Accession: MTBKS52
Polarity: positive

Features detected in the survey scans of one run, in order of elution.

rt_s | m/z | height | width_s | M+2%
897 | 701.677 | 1.2e1 | 5 | -
897 | 567.561 | 1.0e1 | 3 | -
898 | 550.527 | 2.6e1 | 6 | -
898 | 540.535 | 2.6e1 | 6 | -
898 | 494.471 | 2.4e1 | 5 | -
898 | 138.982 | 2.2e1 | 4 | -
898 | 532.489 | 1.9e1 | 3 | -
898 | 523.513 | 1.7e1 | 7 | -
898 | 692.690 | 1.2e1 | 4 | -
898 | 158.963 | 1.9e1 | 6 | -
898 | 156.993 | 1.5e1 | 6 | -
898 | 492.458 | 1.5e1 | 5 | -
898 | 247.880 | 1.2e1 | 4 | -
899 | 102.506 | 1.5e1 | 2 | -
899 | 467.276 | 1.4e1 | 7 | -
899 | 124.966 | 1.3e1 | 5 | -
899 | 494.476 | 2.3e1 | 6 | -
899 | 246.880 | 1.4e1 | 8 | -
899 | 185.987 | 1.3e1 | 4 | -
900 | 245.879 | 4.6e1 | 5 | -
900 | 602.560 | 1.8e1 | 13 | -
900 | 642.486 | 1.6e1 | 4 | -
900 | 291.888 | 1.3e1 | 8 | -
900 | 563.533 | 1.2e1 | 3 | -
900 | 183.964 | 1.1e1 | 5 | -
900 | 554.566 | 3.2e1 | 4 | -
900 | 532.478 | 2.2e1 | 6 | -
900 | 286.914 | 2.0e1 | 6 | -
900 | 112.963 | 1.2e1 | 5 | -
900 | 648.435 | 1.1e1 | 4 | -
900 | 215.887 | 9.1e0 | 5 | -
901 | 548.511 | 3.2e1 | 11 | -
901 | 622.624 | 2.8e1 | 7 | -
901 | 576.548 | 2.7e1 | 6 | -
901 | 494.807 | 2.3e1 | 4 | -
901 | 647.633 | 1.5e1 | 6 | -
901 | 544.483 | 1.4e1 | 6 | -
901 | 650.664 | 1.4e1 | 6 | -
901 | 539.529 | 1.3e1 | 6 | -
901 | 528.554 | 1.0e1 | 12 | -
901 | 648.642 | 2.7e1 | 6 | -
901 | 256.914 | 2.6e1 | 7 | -
901 | 646.631 | 2.0e1 | 7 | -
901 | 302.978 | 1.8e1 | 5 | -
901 | 591.561 | 1.5e1 | 6 | -
901 | 525.529 | 1.2e1 | 7 | -
901 | 443.327 | 1.1e1 | 6 | -
902 | 546.496 | 2.7e1 | 8 | -
902 | 596.606 | 2.4e1 | 12 | -
902 | 102.129 | 1.3e1 | 10 | -
902 | 623.618 | 1.3e1 | 6 | -
902 | 171.147 | 1.0e1 | 5 | -
902 | 550.535 | 3.2e1 | 8 | -
902 | 522.496 | 3.1e1 | 8 | -
902 | 498.501 | 2.1e1 | 10 | -
902 | 100.958 | 2.1e1 | 11 | -
902 | 600.551 | 1.2e1 | 6 | -
903 | 114.015 | 3.0e1 | 41 | -
903 | 510.508 | 3.0e1 | 7 | -
903 | 658.620 | 1.8e1 | 8 | -
903 | 507.475 | 1.7e1 | 5 | -
903 | 109.518 | 1.3e1 | 8 | -
903 | 670.633 | 1.2e1 | 8 | -
903 | 518.469 | 1.7e1 | 11 | -
903 | 558.493 | 1.6e1 | 6 | -
903 | 273.169 | 1.6e1 | 9 | -
904 | 156.993 | 2.2e1 | 5 | -
904 | 512.510 | 2.0e1 | 4 | -
904 | 504.463 | 1.3e1 | 3 | -
904 | 666.688 | 1.2e1 | 3 | -
904 | 111.696 | 1.1e1 | 8 | -
904 | 182.964 | 5.3e1 | 3 | -
904 | 603.404 | 3.4e1 | 8 | -
904 | 559.385 | 2.8e1 | 5 | -
904 | 447.243 | 1.7e1 | 5 | -
904 | 595.595 | 1.6e1 | 5 | -
904 | 581.596 | 1.5e1 | 6 | -
904 | 680.701 | 1.4e1 | 4 | -
904 | 593.596 | 1.4e1 | 4 | -
904 | 285.918 | 1.3e1 | 6 | -
904 | 514.527 | 1.2e1 | 6 | -
904 | 188.984 | 1.1e1 | 3 | -
904 | 530.479 | 9.3e0 | 2 | -
904 | 185.114 | 9.1e0 | 4 | -
905 | 564.543 | 3.6e1 | 4 | -
905 | 510.500 | 2.9e1 | 10 | -
905 | 638.648 | 2.8e1 | 6 | -
905 | 576.557 | 2.7e1 | 5 | -
905 | 644.605 | 2.1e1 | 3 | -
905 | 497.494 | 1.0e1 | 4 | -
905 | 223.989 | 3.2e1 | 7 | -
905 | 568.581 | 3.2e1 | 9 | -
905 | 624.630 | 2.4e1 | 10 | -
905 | 509.492 | 1.5e1 | 8 | -
906 | 284.917 | 4.1e1 | 6 | -
906 | 646.625 | 2.7e1 | 5 | -
906 | 586.537 | 2.0e1 | 4 | -
906 | 704.688 | 1.4e1 | 5 | -
906 | 453.780 | 3.9e1 | 10 | -
906 | 110.017 | 3.0e1 | 27 | -
906 | 634.627 | 2.9e1 | 7 | -
906 | 256.917 | 2.6e1 | 6 | -
906 | 598.464 | 2.6e1 | 3 | -
906 | 480.456 | 2.1e1 | 2 | -
906 | 521.497 | 1.6e1 | 4 | -
907 | 566.555 | 3.2e1 | 9 | -
907 | 590.564 | 3.2e1 | 10 | -
907 | 594.602 | 2.9e1 | 6 | -
907 | 441.295 | 9.1e0 | 5 | -
907 | 596.598 | 3.7e1 | 3 | -
907 | 496.483 | 3.5e1 | 6 | -
907 | 520.484 | 2.9e1 | 5 | -
907 | 100.960 | 2.5e1 | 5 | -
907 | 660.633 | 2.1e1 | 12 | -
907 | 676.671 | 1.8e1 | 10 | -
907 | 454.428 | 1.3e1 | 4 | -
907 | 551.542 | 1.2e1 | 4 | -
907 | 704.705 | 1.2e1 | 4 | -
907 | 584.601 | 1.1e1 | 4 | -
908 | 165.992 | 5.1e1 | 21 | -
908 | 548.521 | 3.5e1 | 12 | -
908 | 138.979 | 3.5e1 | 8 | -
908 | 562.535 | 3.2e1 | 20 | -
908 | 244.890 | 1.9e1 | 5 | -
908 | 649.642 | 1.5e1 | 4 | -
908 | 535.513 | 1.3e1 | 4 | -
908 | 656.606 | 1.2e1 | 4 | -
908 | 245.882 | 4.9e1 | 37 | -
908 | 101.010 | 4.0e1 | 37 | -
908 | 632.612 | 3.6e1 | 11 | -
908 | 512.521 | 2.7e1 | 4 | -
908 | 582.599 | 2.7e1 | 8 | -
908 | 137.965 | 1.5e1 | 7 | -
908 | 485.281 | 1.4e1 | 6 | -
909 | 140.960 | 2.4e1 | 4 | -
909 | 525.520 | 1.8e1 | 4 | -
909 | 539.185 | 1.8e1 | 4 | -
909 | 497.483 | 1.7e1 | 4 | -
909 | 244.886 | 1.7e1 | 3 | -
909 | 605.589 | 1.4e1 | 5 | -
909 | 304.971 | 9.1e0 | 6 | -
909 | 559.377 | 4.3e1 | 3 | -
909 | 223.990 | 4.3e1 | 23 | -
909 | 508.278 | 3.2e1 | 7 | -
909 | 286.908 | 2.4e1 | 11 | -
909 | 688.668 | 1.9e1 | 7 | -
909 | 539.532 | 1.9e1 | 6 | -
909 | 621.617 | 1.8e1 | 3 | -
909 | 702.672 | 1.5e1 | 6 | -
909 | 570.612 | 1.3e1 | 3 | -
909 | 492.449 | 1.2e1 | 6 | -
909 | 651.667 | 1.2e1 | 5 | -
909 | 215.886 | 1.2e1 | 8 | -
910 | 550.523 | 3.6e1 | 4 | -
910 | 554.424 | 3.0e1 | 5 | -
910 | 156.992 | 2.7e1 | 10 | -
910 | 314.273 | 2.1e1 | 10 | -
910 | 600.544 | 1.8e1 | 3 | -
910 | 593.583 | 1.8e1 | 5 | -
910 | 103.954 | 1.4e1 | 9 | -
910 | 207.022 | 1.1e1 | 4 | -
910 | 639.659 | 1.0e1 | 6 | -
910 | 534.502 | 3.3e1 | 15 | -
910 | 662.660 | 2.7e1 | 6 | -
910 | 553.557 | 2.4e1 | 8 | -
910 | 529.252 | 2.4e1 | 5 | -
910 | 642.594 | 1.8e1 | 4 | -
910 | 584.511 | 1.3e1 | 4 | -
910 | 544.493 | 1.2e1 | 4 | -
911 | 588.536 | 3.1e1 | 8 | -
911 | 506.467 | 2.9e1 | 15 | -
911 | 603.387 | 1.8e1 | 4 | -
911 | 509.486 | 1.7e1 | 8 | -
911 | 124.968 | 1.4e1 | 4 | -
911 | 167.985 | 1.4e1 | 5 | -
911 | 338.343 | 1.1e1 | 3 | -
911 | 608.608 | 4.4e1 | 13 | -
911 | 592.569 | 3.9e1 | 3 | -
911 | 618.600 | 2.4e1 | 4 | -
911 | 630.578 | 2.3e1 | 3 | -
911 | 572.520 | 1.9e1 | 6 | -
912 | 541.205 | 4.5e1 | 25 | -
912 | 578.558 | 3.8e1 | 12 | -
912 | 620.614 | 3.6e1 | 14 | -
912 | 100.960 | 2.5e1 | 6 | -
912 | 284.911 | 5.0e1 | 16 | -
912 | 540.540 | 3.5e1 | 5 | -
912 | 604.580 | 3.2e1 | 8 | -
912 | 648.642 | 2.7e1 | 4 | -
912 | 602.565 | 2.7e1 | 5 | -
912 | 467.272 | 2.2e1 | 12 | -
912 | 518.463 | 2.1e1 | 4 | -
912 | 532.489 | 1.8e1 | 11 | -
912 | 567.559 | 1.7e1 | 4 | -
912 | 676.662 | 1.7e1 | 5 | -
912 | 286.902 | 1.7e1 | 5 | -
912 | 495.468 | 1.7e1 | 2 | -
912 | 704.691 | 1.4e1 | 3 | -
912 | 109.520 | 1.3e1 | 5 | -
912 | 178.994 | 1.2e1 | 3 | -
912 | 207.018 | 1.2e1 | 10 | -
913 | 142.990 | 5.1e1 | 16 | -
913 | 101.507 | 4.5e1 | 27 | -
913 | 138.978 | 3.3e1 | 5 | -
913 | 494.812 | 2.8e1 | 6 | -
913 | 100.958 | 2.7e1 | 24 | -
913 | 110.019 | 2.6e1 | 37 | -
913 | 672.640 | 1.8e1 | 4 | -
913 | 301.145 | 1.7e1 | 12 | -
913 | 537.509 | 1.7e1 | 5 | -
913 | 538.525 | 4.5e1 | 13 | -
913 | 552.542 | 3.8e1 | 16 | -
913 | 582.585 | 3.7e1 | 6 | -
913 | 508.489 | 3.2e1 | 11 | -
913 | 554.563 | 2.6e1 | 4 | -
913 | 113.966 | 2.6e1 | 21 | -
913 | 619.599 | 2.1e1 | 7 | -
913 | 664.677 | 1.9e1 | 6 | -
913 | 167.989 | 1.9e1 | 13 | -
913 | 113.515 | 1.7e1 | 4 | -
913 | 483.457 | 1.1e1 | 4 | -
913 | 641.151 | 9.1e0 | 3 | -
914 | 144.984 | 5.0e1 | 18 | -
914 | 524.515 | 4.1e1 | 11 | -
914 | 621.625 | 2.3e1 | 3 | -
914 | 498.503 | 2.2e1 | 4 | -
914 | 613.569 | 1.1e1 | 4 | -
914 | 512.518 | 2.8e1 | 10 | -
914 | 644.612 | 2.4e1 | 3 | -
914 | 535.505 | 1.4e1 | 4 | -
914 | 928.239 | 1.0e1 | 3 | -
915 | 245.877 | 3.7e1 | 4 | -
915 | 588.548 | 3.4e1 | 8 | -
915 | 604.574 | 3.3e1 | 4 | -
915 | 574.532 | 3.3e1 | 7 | -
915 | 642.606 | 1.8e1 | 8 | -
915 | 504.447 | 1.6e1 | 4 | -
915 | 647.630 | 1.6e1 | 4 | -
915 | 542.550 | 1.5e1 | 6 | -
915 | 589.536 | 1.3e1 | 6 | -
915 | 580.213 | 1.1e1 | 4 | -
915 | 648.626 | 3.1e1 | 4 | -
915 | 529.252 | 2.8e1 | 4 | -
915 | 664.666 | 2.5e1 | 6 | -
915 | 609.614 | 1.8e1 | 5 | -
915 | 302.979 | 1.7e1 | 6 | -
915 | 612.533 | 1.4e1 | 6 | -
915 | 182.193 | 1.3e1 | 5 | -
915 | 663.680 | 1.3e1 | 6 | -
916 | 548.522 | 3.6e1 | 6 | -
916 | 650.657 | 2.7e1 | 12 | -
916 | 658.629 | 2.4e1 | 6 | -
916 | 672.657 | 2.2e1 | 3 | -
916 | 635.628 | 2.2e1 | 7 | -
916 | 569.575 | 1.9e1 | 8 | -
916 | 603.397 | 1.8e1 | 5 | -
916 | 682.648 | 1.6e1 | 6 | -
916 | 102.506 | 1.5e1 | 9 | -
916 | 492.452 | 1.5e1 | 5 | -
916 | 486.502 | 1.1e1 | 4 | -
916 | 641.118 | 1.0e1 | 5 | -
916 | 524.525 | 3.7e1 | 8 | -
916 | 540.555 | 3.7e1 | 5 | -
916 | 602.555 | 2.9e1 | 5 | -
916 | 674.661 | 2.4e1 | 8 | -
916 | 607.594 | 2.4e1 | 18 | -
916 | 623.628 | 2.1e1 | 11 | -
916 | 558.495 | 1.5e1 | 4 | -
916 | 441.295 | 1.4e1 | 5 | -
916 | 215.131 | 1.2e1 | 8 | -
917 | 510.495 | 3.5e1 | 7 | -
917 | 565.544 | 2.7e1 | 9 | -
917 | 575.531 | 2.3e1 | 3 | -
917 | 523.503 | 1.6e1 | 9 | -
917 | 102.129 | 1.4e1 | 4 | -
917 | 560.392 | 1.2e1 | 6 | -
917 | 560.516 | 3.2e1 | 22 | -
917 | 612.660 | 1.1e1 | 4 | -
917 | 369.294 | 1.0e1 | 3 | -
918 | 578.569 | 5.0e1 | 5 | -
918 | 561.524 | 1.9e1 | 11 | -
918 | 485.284 | 1.7e1 | 4 | -
918 | 137.967 | 1.5e1 | 8 | -
918 | 661.637 | 1.3e1 | 5 | -
918 | 548.514 | 4.0e1 | 8 | -
918 | 546.507 | 2.7e1 | 6 | -
918 | 605.578 | 2.2e1 | 8 | -
918 | 101.965 | 1.6e1 | 4 | -
918 | 689.668 | 1.6e1 | 7 | -
918 | 659.653 | 1.3e1 | 4 | -
919 | 142.990 | 4.5e1 | 3 | -
919 | 604.589 | 3.5e1 | 4 | -
919 | 494.804 | 2.4e1 | 6 | -
919 | 595.602 | 2.0e1 | 3 | -
919 | 468.447 | 1.2e1 | 3 | -
919 | 534.500 | 4.5e1 | 7 | -
919 | 569.580 | 2.1e1 | 8 | -
919 | 156.990 | 1.9e1 | 7 | -
919 | 482.477 | 1.9e1 | 3 | -
919 | 543.205 | 1.7e1 | 11 | -
919 | 542.567 | 1.5e1 | 4 | -
919 | 185.995 | 1.3e1 | 5 | -
920 | 536.517 | 4.2e1 | 19 | -
920 | 522.506 | 3.1e1 | 4 | -
920 | 496.488 | 2.7e1 | 4 | -
920 | 567.582 | 2.7e1 | 3 | -
920 | 644.606 | 2.3e1 | 4 | -
920 | 586.525 | 2.1e1 | 3 | -
920 | 635.636 | 1.5e1 | 5 | -
920 | 124.966 | 1.3e1 | 5 | -
920 | 510.504 | 3.9e1 | 4 | -
920 | 554.572 | 3.9e1 | 4 | -
920 | 618.600 | 3.6e1 | 10 | -
920 | 539.540 | 2.5e1 | 4 | -
920 | 561.132 | 2.2e1 | 4 | -
920 | 676.671 | 2.1e1 | 4 | -
920 | 301.142 | 1.8e1 | 3 | -
920 | 612.552 | 1.3e1 | 7 | -
920 | 273.167 | 1.3e1 | 3 | -
920 | 302.898 | 9.1e0 | 6 | -
921 | 646.629 | 3.9e1 | 15 | -
921 | 559.127 | 3.5e1 | 4 | -
921 | 560.520 | 3.0e1 | 3 | -
921 | 624.626 | 2.7e1 | 3 | -
921 | 675.649 | 2.1e1 | 4 | -
921 | 241.882 | 2.0e1 | 6 | -
921 | 639.669 | 1.8e1 | 6 | -
921 | 558.504 | 1.5e1 | 5 | -
921 | 706.722 | 1.1e1 | 6 | -
921 | 483.474 | 1.0e1 | 5 | -
921 | 596.612 | 3.2e1 | 5 | -
921 | 650.663 | 2.9e1 | 3 | -
921 | 559.384 | 2.9e1 | 6 | -
921 | 652.671 | 2.8e1 | 4 | -
921 | 600.557 | 2.3e1 | 9 | -
921 | 495.471 | 1.1e1 | 4 | -
921 | 587.543 | 1.0e1 | 6 | -
921 | 291.895 | 1.0e1 | 4 | -
922 | 540.542 | 3.6e1 | 5 | -
922 | 496.482 | 3.3e1 | 21 | -
922 | 494.811 | 2.8e1 | 6 | -
922 | 630.600 | 2.4e1 | 4 | -
922 | 628.572 | 2.0e1 | 4 | -
922 | 207.019 | 1.4e1 | 9 | -
922 | 682.628 | 1.1e1 | 6 | -
922 | 550.537 | 5.3e1 | 11 | -
922 | 616.587 | 2.9e1 | 8 | -
922 | 138.981 | 2.7e1 | 8 | -
922 | 607.583 | 2.6e1 | 3 | -
922 | 572.513 | 2.5e1 | 9 | -
922 | 563.533 | 2.5e1 | 7 | -
922 | 688.676 | 2.4e1 | 9 | -
922 | 422.350 | 2.0e1 | 7 | -
922 | 623.636 | 1.9e1 | 4 | -
922 | 544.493 | 1.4e1 | 6 | -
923 | 165.993 | 4.8e1 | 8 | -
923 | 636.642 | 4.0e1 | 3 | -
923 | 602.561 | 3.4e1 | 5 | -
923 | 484.478 | 2.0e1 | 9 | -
923 | 125.971 | 1.3e1 | 6 | -
923 | 610.628 | 4.4e1 | 4 | -
923 | 678.678 | 2.9e1 | 6 | -
923 | 484.492 | 2.3e1 | 4 | -
923 | 643.602 | 1.6e1 | 3 | -
924 | 117.961 | 3.7e1 | 31 | -
924 | 588.552 | 3.7e1 | 6 | -
924 | 520.489 | 3.6e1 | 14 | -
924 | 553.549 | 3.5e1 | 6 | -
924 | 532.478 | 2.6e1 | 7 | -
924 | 658.621 | 2.4e1 | 6 | -
924 | 570.603 | 1.6e1 | 5 | -
924 | 147.952 | 1.4e1 | 3 | -
924 | 533.491 | 1.3e1 | 4 | -
924 | 451.784 | 1.0e1 | 5 | -
924 | 614.573 | 2.3e1 | 8 | -
924 | 498.508 | 2.0e1 | 8 | -
924 | 112.096 | 1.3e1 | 3 | -
925 | 548.517 | 4.5e1 | 4 | -
925 | 622.625 | 4.4e1 | 21 | -
925 | 574.534 | 3.3e1 | 8 | -
925 | 644.619 | 2.8e1 | 4 | -
925 | 656.626 | 2.7e1 | 7 | -
925 | 113.965 | 1.9e1 | 8 | -
925 | 140.963 | 1.7e1 | 4 | -
925 | 124.967 | 1.5e1 | 10 | -
925 | 714.690 | 1.5e1 | 3 | -
925 | 507.476 | 1.3e1 | 6 | -
925 | 516.347 | 1.2e1 | 4 | -
925 | 338.341 | 1.1e1 | 9 | -
925 | 182.192 | 1.1e1 | 7 | -
925 | 510.499 | 4.3e1 | 6 | -
925 | 165.991 | 4.0e1 | 5 | -
925 | 586.531 | 2.5e1 | 2 | -
925 | 506.470 | 2.3e1 | 5 | -
925 | 637.657 | 2.3e1 | 3 | -
925 | 667.679 | 1.2e1 | 3 | -
925 | 654.574 | 9.1e0 | 5 | -
926 | 554.559 | 5.0e1 | 4 | -
926 | 686.658 | 2.3e1 | 2 | -
926 | 609.614 | 2.1e1 | 7 | -
